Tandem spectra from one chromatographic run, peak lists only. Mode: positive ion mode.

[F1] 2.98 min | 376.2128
tall (50-100%):
120.0473	229.1341
medium (15-50%):
70.0224	86.0569	110.0359	129.0704
short (0-15%):
84.0417	170.0343	230.1371	263.1210

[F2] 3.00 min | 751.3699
tall (50-100%):
261.1062	263.1220	326.1588	489.2304	751.3694
medium (15-50%):
166.0596	197.1054	233.1090	360.1817	490.2335

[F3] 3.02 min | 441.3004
tall (50-100%):
183.1242	211.1224	229.1346
medium (15-50%):
70.0223	86.0574	120.0476	169.1068	197.1048	326.1941	342.2269

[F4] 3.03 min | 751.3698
tall (50-100%):
261.1062	263.1219	326.1588	489.2301	751.3692
medium (15-50%):
166.0594	169.1071	197.1052	233.1089	360.1817

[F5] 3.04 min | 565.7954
tall (50-100%):
183.1245	211.1221	217.1121	251.0847	326.1945
medium (15-50%):
215.1176	229.1348	243.1148	244.1470	337.2110

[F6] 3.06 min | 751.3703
tall (50-100%):
261.1062	263.1219	326.1589	489.2302	751.3690
medium (15-50%):
166.0593	169.1074	197.1054	233.1090	360.1815

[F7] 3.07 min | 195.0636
tall (50-100%):
138.0356
medium (15-50%):
110.0364	123.0102	195.0634
short (0-15%):
83.0195	98.0236	105.0091	109.0065	139.0384	154.0448

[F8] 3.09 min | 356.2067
tall (50-100%):
86.0570	197.1053
medium (15-50%):
84.0048	84.0411	120.0474	129.0702	132.0705
short (0-15%):
110.0361	130.0339	141.0366

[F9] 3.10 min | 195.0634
tall (50-100%):
138.0354
medium (15-50%):
110.0365	195.0636
short (0-15%):
70.0226	83.0206	105.0084	109.0047	123.0093	139.0377	154.0446

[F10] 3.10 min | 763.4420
tall (50-100%):
244.1104
medium (15-50%):
129.0708	155.0535	169.1070	211.1216	229.1340	245.1120
short (0-15%):
120.0471	183.1240	440.2421

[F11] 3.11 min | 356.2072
tall (50-100%):
86.0571	197.1048
medium (15-50%):
84.0045	84.0415	110.0359	120.0479	129.0710	132.0701
short (0-15%):
141.0357	198.1065

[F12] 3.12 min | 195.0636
tall (50-100%):
138.0353
medium (15-50%):
110.0363	195.0643
short (0-15%):
83.0202	98.0232	109.0048	123.0104	135.0605	139.0381	150.9392

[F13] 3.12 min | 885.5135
tall (50-100%):
229.1345
medium (15-50%):
530.2939
short (0-15%):
120.0475	127.0545	155.0534	230.1380	302.1361	376.2131	399.1952	531.2972

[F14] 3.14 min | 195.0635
tall (50-100%):
138.0354
medium (15-50%):
110.0368	195.0639
short (0-15%):
83.0195	98.0237	109.0060	111.0208	123.0099	139.0380	154.0445

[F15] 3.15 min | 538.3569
tall (50-100%):
211.1220	229.1345
medium (15-50%):
70.0223	120.0477	183.1244	215.1174	230.1374
short (0-15%):
86.0569	169.1065	197.1055

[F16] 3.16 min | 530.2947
tall (50-100%):
155.0532	229.1346
medium (15-50%):
70.0223	127.0544	230.1376
short (0-15%):
120.0474	156.0561	183.1242	217.1124	284.1236

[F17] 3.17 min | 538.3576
tall (50-100%):
183.1243	211.1223	229.1347
medium (15-50%):
70.0226	120.0475	129.0704	169.1065	197.1046	215.1171	230.1381

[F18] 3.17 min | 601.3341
tall (50-100%):
120.0476	217.1122	229.1346
medium (15-50%):
70.0225	129.0704	136.0448	183.1244	226.0980	245.1099	454.2594

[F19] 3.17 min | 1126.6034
tall (50-100%):
1126.6014
medium (15-50%):
337.2119	365.2085	608.3768
short (0-15%):
244.1470	372.1462	454.2975	519.2216	609.3766	673.2991

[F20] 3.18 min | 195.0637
tall (50-100%):
138.0354
medium (15-50%):
110.0358	195.0635
short (0-15%):
83.0204	109.0040	123.0097	124.0804	139.0385	150.9394	154.0455

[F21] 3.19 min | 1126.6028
tall (50-100%):
1126.6019
medium (15-50%):
337.2120	365.2086	608.3768
short (0-15%):
244.1472	366.2119	372.1460	519.2201	609.3790	673.2995

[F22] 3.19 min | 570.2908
tall (50-100%):
263.1219	360.1810
medium (15-50%):
70.0222	264.1254	361.1847
short (0-15%):
120.0474	129.0703	183.1241	217.1127	473.2710

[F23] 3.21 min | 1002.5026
tall (50-100%):
1002.5013
medium (15-50%):
337.2114	360.1810	365.2085	595.3072
short (0-15%):
231.0789	596.3109	742.3810	772.4044	773.4130

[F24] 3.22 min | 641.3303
tall (50-100%):
120.0475	183.1244
medium (15-50%):
70.0224	211.1222	245.1097	286.1605	330.2051
short (0-15%):
184.1277	217.1124	425.2110

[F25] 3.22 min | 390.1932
tall (50-100%):
120.0475
medium (15-50%):
86.0571	231.0924
short (0-15%):
84.0045	121.0504	129.0699	132.0695	166.0598	186.0669	197.1050

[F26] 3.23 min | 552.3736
tall (50-100%):
183.1243	211.1223	439.2851
medium (15-50%):
70.0224	86.0570	308.1830	342.2267	440.2887
short (0-15%):
120.0473	245.1677

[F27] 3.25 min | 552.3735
tall (50-100%):
183.1240	211.1221	439.2847
medium (15-50%):
70.0227	86.0571	229.1342	326.1943	342.2272	440.2880
short (0-15%):
126.0223

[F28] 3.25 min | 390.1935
tall (50-100%):
120.0474
medium (15-50%):
86.0573	129.0701	231.0924
short (0-15%):
70.0229	84.0405	103.0183	110.0361	132.0703	186.0663

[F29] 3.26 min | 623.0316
tall (50-100%):
540.0040	623.0319
medium (15-50%):
393.9619	413.9699	455.9824	475.9896	477.9846	558.0142
short (0-15%):
331.9414	415.9654

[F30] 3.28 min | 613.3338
tall (50-100%):
129.0702	136.0445	217.1122	244.1466	337.2118	608.3760
medium (15-50%):
339.1913	365.2073	486.2665	609.3774

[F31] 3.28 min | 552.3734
tall (50-100%):
229.1345	326.1951
medium (15-50%):
70.0225	86.0570	183.1242	211.1221	327.1980	439.2858
short (0-15%):
120.0474	230.1381

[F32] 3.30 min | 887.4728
tall (50-100%):
365.2087	480.2775	887.4722
medium (15-50%):
337.2122	481.2802
short (0-15%):
183.1244	233.1092	261.1066	366.2115	772.4075

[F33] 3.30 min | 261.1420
tall (50-100%):
120.0475
medium (15-50%):
188.1188
short (0-15%):
91.0168	98.9388	103.0180	105.0345	112.9994	121.0502	129.0377	132.0493

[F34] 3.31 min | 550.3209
tall (50-100%):
229.1344
medium (15-50%):
183.1245	211.1221	326.1950
short (0-15%):
70.0224	86.0566	120.0474	230.1375	324.2155	439.2846

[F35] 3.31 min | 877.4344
tall (50-100%):
244.1100	244.1474	877.4337
medium (15-50%):
70.0223	211.1227	217.1120	229.1356	245.1100	427.2485	488.2792

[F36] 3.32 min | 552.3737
tall (50-100%):
211.1222	229.1345
medium (15-50%):
183.1244	230.1376
short (0-15%):
70.0224	86.0570	184.1275	212.1253	324.2150	552.3733

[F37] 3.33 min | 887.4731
tall (50-100%):
365.2082	480.2772	887.4724
medium (15-50%):
337.2118	481.2801
short (0-15%):
183.1244	261.1062	366.2116	627.3515	772.4065

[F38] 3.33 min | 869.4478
tall (50-100%):
344.1704
medium (15-50%):
211.1228	217.1127	227.0822	229.1337	345.1734	588.3016
short (0-15%):
183.1244	244.1105	379.1900

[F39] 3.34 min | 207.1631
tall (50-100%):
122.0509	165.1117
medium (15-50%):
149.0781	150.0863	177.1129	207.1632
short (0-15%):
123.0579	135.0601	164.1034	192.1384

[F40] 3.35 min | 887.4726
tall (50-100%):
365.2087	480.2775	887.4716
medium (15-50%):
337.2124	481.2807	772.4057
short (0-15%):
183.1245	261.1069	366.2112	627.3507

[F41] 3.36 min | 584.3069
tall (50-100%):
229.1345
medium (15-50%):
120.0475	183.1243
short (0-15%):
70.0225	211.1226	217.1122	230.1375	245.1093	376.2132	473.2712

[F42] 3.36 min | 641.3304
tall (50-100%):
229.1347
medium (15-50%):
183.1244	266.0966
short (0-15%):
70.0227	120.0473	201.1002	211.1217	217.1126	230.1374	298.1627

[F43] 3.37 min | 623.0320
tall (50-100%):
540.0035	623.0312
medium (15-50%):
393.9622	413.9691	455.9807	475.9896	477.9840	558.0143
short (0-15%):
331.9417	415.9647

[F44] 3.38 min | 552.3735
tall (50-100%):
229.1345
medium (15-50%):
183.1243	211.1223	230.1378
short (0-15%):
70.0223	86.0573	184.1277	212.1256	324.2157	552.3725

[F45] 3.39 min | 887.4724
tall (50-100%):
365.2087	480.2764	887.4710
medium (15-50%):
183.1246	229.1347	337.2115	383.2184	627.3497	772.4077
short (0-15%):
155.0533

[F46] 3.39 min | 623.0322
tall (50-100%):
540.0035	623.0316
medium (15-50%):
229.1348	393.9624	413.9695	455.9822	475.9887	477.9848	558.0137
short (0-15%):
415.9643

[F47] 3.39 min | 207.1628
tall (50-100%):
122.0505	165.1113
medium (15-50%):
135.0604	149.0786	150.0855	207.1638
short (0-15%):
123.0567	164.1027	177.1120	192.1389

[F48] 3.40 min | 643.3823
tall (50-100%):
155.0531	183.1244	211.1221	342.2270
medium (15-50%):
120.0474	127.0542	217.1122	229.1347	245.1676	284.1242

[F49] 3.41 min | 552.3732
tall (50-100%):
211.1225	229.1346
medium (15-50%):
183.1246
short (0-15%):
70.0222	86.0572	120.0476	129.0698	136.0450	230.1381	324.2177

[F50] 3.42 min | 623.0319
tall (50-100%):
540.0038	623.0320
medium (15-50%):
393.9627	455.9828	475.9901	477.9848	558.0155
short (0-15%):
331.9427	413.9695	415.9648

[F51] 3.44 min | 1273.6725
tall (50-100%):
1273.6711
medium (15-50%):
337.2120	365.2081	608.3768
short (0-15%):
217.1124	244.1472	366.2115	399.1967	609.3786	852.5030

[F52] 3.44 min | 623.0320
tall (50-100%):
540.0037	623.0319
medium (15-50%):
393.9622	413.9697	455.9821	475.9886	477.9843	558.0135
short (0-15%):
331.9411	415.9650

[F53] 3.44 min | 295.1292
tall (50-100%):
120.0472
medium (15-50%):
112.9996	130.0338
short (0-15%):
91.0160	103.0180	110.0354	121.0501	131.0387	136.0443	222.1077

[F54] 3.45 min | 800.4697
tall (50-100%):
229.1350	360.1811	362.1722	427.2479
medium (15-50%):
183.1240	211.1214	249.0809	263.1224	572.3195	800.4667

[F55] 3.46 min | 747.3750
tall (50-100%):
233.1089
medium (15-50%):
234.1117	261.1059	376.1772
short (0-15%):
70.0224	86.0570	262.1097	279.1185	372.1825	469.2389

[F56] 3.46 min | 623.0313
tall (50-100%):
540.0033	623.0313
medium (15-50%):
393.9624	455.9817	475.9890	477.9850	558.0142
short (0-15%):
331.9421	413.9689	415.9646

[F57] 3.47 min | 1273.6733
tall (50-100%):
1273.6722
medium (15-50%):
233.1086	261.1070	337.2133	365.2091	376.1771	608.3749
short (0-15%):
399.1935	604.3093	632.3069

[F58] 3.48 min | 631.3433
tall (50-100%):
86.0567	120.0474	129.0708	136.0447	169.1068	183.1250	197.1050
medium (15-50%):
70.0224	229.1351	360.1822

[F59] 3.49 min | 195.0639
tall (50-100%):
138.0354
medium (15-50%):
110.0362	123.0103	195.0639
short (0-15%):
70.0230	83.0203	109.0048	125.0383	137.0403	154.0446

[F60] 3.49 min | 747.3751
tall (50-100%):
233.1086
medium (15-50%):
183.1244	211.1220	261.1064	376.1773
short (0-15%):
70.0225	86.0570	229.1337	234.1121	469.2381

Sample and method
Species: Paenibacillus
Mass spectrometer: impact HD
Treatment: coffee extract
Time: 96 h
Material: bacterial culture extract
Medium: Nutrient Broth
Study: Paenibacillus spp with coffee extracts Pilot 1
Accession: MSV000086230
